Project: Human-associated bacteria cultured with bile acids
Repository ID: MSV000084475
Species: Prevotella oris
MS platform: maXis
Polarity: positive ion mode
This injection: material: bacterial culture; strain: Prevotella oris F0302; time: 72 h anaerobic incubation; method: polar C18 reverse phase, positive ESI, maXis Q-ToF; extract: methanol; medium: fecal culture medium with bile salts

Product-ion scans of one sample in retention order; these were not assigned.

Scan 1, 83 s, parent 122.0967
ABUNDANT at m/z 77.0398; 79.0553; 103.0547; 105.0707.
LESS ABUNDANT at m/z 80.0577; 95.0491; 99.9499; 104.0592; 105.0448.
LOW ABUNDANCE at m/z 81.0345; 82.0147; 93.0725; 96.9950; 106.0745; 120.0423.

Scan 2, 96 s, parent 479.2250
ABUNDANT at m/z 150.0908; 186.1128; 201.1242; 293.1498; 311.1619; 318.1554; 319.1600; 329.1713.
LESS ABUNDANT at m/z 143.0764; 152.1048; 155.0759; 168.0959; 204.9823; 240.9740; 279.1373; 283.0764; 294.1569; 347.1733; 361.4216; 387.1903; 422.9965; 437.0113.

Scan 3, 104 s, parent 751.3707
ABUNDANT at m/z 301.1917; 751.3758.
LESS ABUNDANT at m/z 129.0982; 226.0845; 240.0057; 244.1677; 245.1674; 283.1039; 283.1384; 331.0701; 380.1641; 401.3135; 436.2308; 451.1921; 464.1229; 490.9868; 517.6040; 517.9194; 526.2935; 583.6121; 708.6196; 709.9454.

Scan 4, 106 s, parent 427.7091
ABUNDANT at m/z 280.1194.
LESS ABUNDANT at m/z 84.9610; 86.0965; 127.0891; 134.0574; 155.0847; 158.1150; 182.1024; 203.1001; 211.1438; 234.1156; 244.0963; 244.1298; 249.0607; 252.1260; 262.1024; 309.1265; 329.1502; 342.3941; 393.1924; 412.1636; 426.1878.

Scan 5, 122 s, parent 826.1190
ABUNDANT at m/z 188.0699; 622.0278.
LESS ABUNDANT at m/z 205.0964; 623.0307.
LOW ABUNDANCE at m/z 146.0631; 189.0703; 540.0038.

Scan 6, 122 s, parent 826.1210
ABUNDANT at m/z 188.0714; 622.0274.
LESS ABUNDANT at m/z 205.0969; 623.0317.
LOW ABUNDANCE at m/z 146.0611; 189.0741.

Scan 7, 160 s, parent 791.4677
ABUNDANT at m/z 244.1291.
LESS ABUNDANT at m/z 102.0550; 136.0744; 147.0755; 201.0896; 203.1028; 229.1552; 270.1501; 286.1449; 315.0861; 411.1940; 415.1784; 440.2449; 507.2276; 507.5581; 535.1053; 560.1976; 594.7690; 646.8152; 699.3078; 708.8389; 789.3264.

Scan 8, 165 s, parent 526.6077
ABUNDANT at m/z 86.0954; 116.0698; 136.0758.
LESS ABUNDANT at m/z 102.0569; 147.0447; 169.1339; 171.0745; 180.0671; 181.0606; 181.0963; 211.1161; 213.1237; 243.1350; 260.1270; 302.1542; 366.0691; 377.0977; 389.7233; 395.1587; 397.2015; 447.1204; 507.7924.

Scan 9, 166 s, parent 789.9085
ABUNDANT at m/z 789.9142.
LESS ABUNDANT at m/z 116.0692; 117.0557; 171.0732; 211.1382; 217.1357; 219.1385; 219.7715; 227.1022; 261.1290; 331.1483; 406.1483; 509.2999; 519.7655; 568.8104; 585.8043; 694.3849; 705.5790; 706.6213; 730.7596; 788.3324; 788.3911.

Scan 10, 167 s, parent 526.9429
ABUNDANT at m/z 136.0748.
LESS ABUNDANT at m/z 84.0437; 119.0484; 169.1337; 182.0997; 195.0735; 220.1131; 235.0756; 250.0856; 260.1188; 267.1328; 292.1326; 293.1200; 325.0957; 395.1050; 400.1772; 401.1993; 431.1812; 452.7716; 499.2785; 503.1202; 526.9416.

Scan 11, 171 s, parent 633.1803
ABUNDANT at m/z 633.1777.
LESS ABUNDANT at m/z 303.0880; 325.0662; 331.0990; 483.1122.
LOW ABUNDANCE at m/z 86.0949; 153.0181; 217.1331; 304.0872; 313.1605; 332.0970; 337.0503; 338.0581; 341.0347; 359.0449; 379.0981; 476.1130; 484.1083; 487.1237; 521.0942; 551.6498; 631.1618.

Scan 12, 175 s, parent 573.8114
ABUNDANT at m/z 116.0697; 187.1075.
LESS ABUNDANT at m/z 86.0954; 102.0555; 110.0715; 117.0741; 127.0861; 142.0858; 188.1140; 211.1425; 215.1026; 226.0842; 229.1530; 251.1511; 365.1965; 458.1842; 466.2418; 478.2740; 494.2383; 526.2526; 554.2484; 571.2745.
